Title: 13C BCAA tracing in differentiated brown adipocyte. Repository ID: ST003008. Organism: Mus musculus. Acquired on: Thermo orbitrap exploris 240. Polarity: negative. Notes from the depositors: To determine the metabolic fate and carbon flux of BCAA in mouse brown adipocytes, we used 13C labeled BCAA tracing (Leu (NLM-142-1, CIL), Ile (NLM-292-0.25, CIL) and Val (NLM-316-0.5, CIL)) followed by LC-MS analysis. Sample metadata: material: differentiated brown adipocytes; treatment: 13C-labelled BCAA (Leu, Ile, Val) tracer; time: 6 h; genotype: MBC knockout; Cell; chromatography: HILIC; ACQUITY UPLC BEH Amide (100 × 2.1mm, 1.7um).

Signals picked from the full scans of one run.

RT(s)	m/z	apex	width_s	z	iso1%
198	341.073	2.4e5	4	1	22
198	128.892	1.9e5	23	-	-
198	159.905	9.4e4	10	-	-
199	116.004	4.3e5	11	-	-
199	118.001	3.6e5	11	-	-
199	202.073	2.6e5	7	-	-
199	97.965	1.8e5	14	-	-
199	222.010	1.5e5	10	-	-
199	226.005	9.9e4	11	-	-
199	200.932	8.6e4	10	-	-
199	212.033	6.7e4	17	-	-
200	167.837	3.6e5	16	-	-
200	171.004	2.0e5	11	-	-
200	198.935	6.3e4	11	-	-
200	483.273	1.8e5	2	-	-
200	169.007	1.7e5	12	-	-
200	280.037	1.4e5	7	-	-
201	202.073	3.6e5	7	-	-
201	481.257	3.5e5	3	-	-
201	202.074	3.2e5	4	-	-
201	224.008	1.9e5	12	-	-
201	246.982	1.1e5	18	-	-
201	382.486	7.9e4	16	-	-
201	202.089	7.9e4	17	-	-
201	676.334	7.3e4	7	-	-
201	623.996	6.9e4	16	-	-
202	202.085	3.3e5	16	1	9
202	248.979	2.1e5	18	-	-
202	229.135	1.5e5	4	-	-
202	250.977	1.2e5	18	-	-
202	287.091	1.2e5	9	-	-
202	203.086	1.2e5	11	-	-
202	358.127	1.0e5	11	-	-
202	347.081	9.0e4	5	-	-
202	490.489	8.2e4	11	-	-
202	343.498	7.0e4	9	-	-
202	383.484	6.3e4	16	-	-
202	305.977	6.3e4	18	-	-
203	215.033	7.5e5	11	1	8
203	225.098	5.7e5	10	1	8
203	301.983	2.0e5	17	-	-
203	497.659	1.5e5	16	-	-
203	198.018	1.3e5	22	-	-
203	299.986	8.9e4	17	-	-
203	659.332	8.6e4	8	-	-
203	265.110	8.5e4	8	-	-
203	640.998	7.3e4	17	-	-
204	193.979	9.1e5	19	-	-
204	197.973	5.7e5	18	-	-
204	838.007	3.1e5	17	-	-
204	108.920	2.3e5	18	-	-
204	303.980	1.7e5	18	-	-
204	356.982	1.5e5	17	-	-
204	783.007	1.0e5	17	-	-
204	357.981	1.0e5	16	-	-
204	210.932	9.6e4	19	-	-
204	697.330	8.8e4	17	-	-
204	407.989	8.4e4	17	-	-
204	286.912	7.2e4	6	-	-
204	408.987	7.2e4	13	-	-
205	144.970	5.6e5	18	-	-
205	329.483	2.6e5	17	-	-
205	208.935	2.5e5	19	-	-
205	330.482	2.2e5	18	-	-
205	500.322	1.6e5	15	-	-
205	355.984	1.6e5	18	-	-
205	696.664	1.5e5	16	-	-
205	202.087	1.4e5	13	-	-
205	409.986	1.1e5	17	-	-
205	461.991	8.5e4	11	-	-
205	517.324	7.1e4	15	-	-
205	658.666	6.9e4	9	-	-
205	87.973	8.8e5	18	-	-
205	89.970	5.9e5	18	-	-
205	106.923	2.3e5	18	-	-
205	328.485	2.3e5	17	-	-
205	837.341	1.9e5	16	-	-
205	354.985	1.5e5	17	-	-
205	199.970	1.3e5	18	-	-
205	269.051	1.2e5	9	-	-
205	127.943	1.2e5	18	-	-
205	251.040	1.1e5	8	-	-
205	517.990	8.7e4	17	-	-
205	110.917	7.4e4	17	-	-
205	782.340	6.8e4	16	-	-
205	834.013	6.5e4	16	-	-
205	332.479	6.3e4	16	-	-
206	165.077	1.0e6	9	1	6
206	123.949	3.4e5	19	-	-
206	74.940	2.3e5	20	-	-
206	462.989	1.6e5	17	-	-
206	784.338	1.2e5	16	-	-
206	500.988	9.7e4	15	-	-
206	358.979	7.1e4	17	-	-
206	411.983	6.6e4	18	-	-
206	489.491	6.5e4	13	-	-
206	803.337	6.4e4	14	-	-
206	171.832	6.4e4	6	-	-
207	157.027	7.2e5	3	1	6
207	498.325	1.9e5	16	-	-
207	838.673	1.5e5	17	-	-
207	496.994	1.2e5	16	-	-
207	327.486	1.2e5	16	-	-
207	281.055	1.1e5	6	-	-
207	91.967	1.0e5	19	-	-
207	202.094	1.0e5	3	-	-
207	273.075	7.1e4	10	-	-
208	125.946	3.5e5	19	-	-
208	498.991	2.0e5	17	-	-
208	836.675	1.7e5	16	-	-
208	331.480	1.4e5	17	-	-
208	839.338	1.2e5	17	1	19
208	464.986	1.1e5	18	1	34
208	515.993	9.9e4	17	-	-
208	353.987	6.6e4	18	-	-
208	659.998	6.4e4	16	-	-
208	551.994	6.3e4	16	-	-
209	499.656	2.2e5	16	-	-
209	694.002	1.8e5	16	-	-
209	202.074	1.7e5	5	-	-
209	695.999	1.6e5	17	-	-
209	840.004	1.5e5	16	-	-
209	693.336	1.3e5	16	-	-
209	692.670	8.4e4	16	-	-
209	427.654	8.0e4	16	-	-
209	676.999	6.7e4	16	-	-
209	460.992	9.1e4	19	-	-
209	802.671	8.7e4	14	-	-
210	157.027	9.3e5	5	-	-
210	288.086	7.5e5	11	-	-
210	225.024	3.3e5	7	-	-
210	159.024	2.9e5	7	-	-
210	181.072	2.3e5	7	-	-
210	785.003	1.1e5	16	-	-
210	224.028	8.9e4	7	-	-
210	428.320	6.9e4	16	-	-
210	834.679	6.3e4	17	-	-
211	236.093	2.7e5	4	-	-
211	121.051	9.7e4	8	-	-
212	463.988	7.6e4	19	-	-
212	552.660	6.3e4	16	-	-
213	785.670	7.7e4	17	-	-
213	171.832	6.6e4	5	-	-
214	290.083	2.5e5	12	1	10
214	836.010	2.3e5	16	1	71
214	695.333	1.7e5	17	-	-
214	229.135	1.4e5	4	-	-
214	192.946	8.9e4	10	-	-
214	783.672	8.4e4	17	-	-
214	177.999	8.2e4	8	-	-
214	840.669	7.9e4	16	-	-
214	801.340	7.7e4	17	-	-
214	213.975	7.1e4	9	-	-
214	332.916	6.4e4	9	-	-
214	176.039	6.3e5	4	-	-
214	198.955	2.0e5	7	-	-
214	694.668	1.9e5	16	-	-
214	170.985	1.5e5	5	-	-
214	174.964	1.3e5	14	-	-
214	838.506	1.1e5	13	2	125
214	289.089	9.3e4	10	-	-
214	426.988	8.4e4	16	-	-
214	256.236	7.9e4	56	-	-
214	730.003	6.5e4	16	2	51
214	835.511	6.2e4	15	-	-
215	135.076	7.0e5	9	-	-
215	252.942	1.7e5	9	-	-
215	179.049	1.3e5	3	-	-
215	836.509	1.1e5	13	2	153
215	134.866	1.1e5	10	-	-
215	165.019	9.1e4	7	-	-
215	136.863	8.7e4	10	-	-
215	802.006	7.3e4	17	-	-
215	254.939	6.6e4	8	-	-
216	188.952	8.2e5	10	1	8
216	132.868	3.2e5	15	-	-
216	75.009	3.0e5	15	-	-
216	128.035	2.8e5	7	-	-
216	120.057	2.6e5	12	-	-
216	116.035	1.8e5	7	-	-
216	118.993	1.6e5	12	-	-
216	134.865	1.6e5	15	-	-
216	168.989	1.5e5	11	-	-
216	205.029	1.4e5	5	-	-
216	330.919	1.4e5	9	-	-
216	158.911	1.3e5	9	-	-
216	88.004	1.1e5	12	-	-
216	230.991	6.7e4	7	-	-
216	102.020	6.5e4	9	-	-
216	145.051	6.2e4	7	-	-
217	166.018	8.0e5	3	-	-
217	162.982	5.3e5	15	-	-
217	156.912	3.5e5	12	-	-
217	212.979	8.1e4	13	-	-
218	208.129	7.6e5	3	-	-
218	134.895	7.1e5	7	-	-
218	100.031	7.1e5	5	1	12
218	155.911	5.8e5	3	-	-
218	303.085	5.6e5	3	-	-
218	332.059	4.7e5	3	-	-
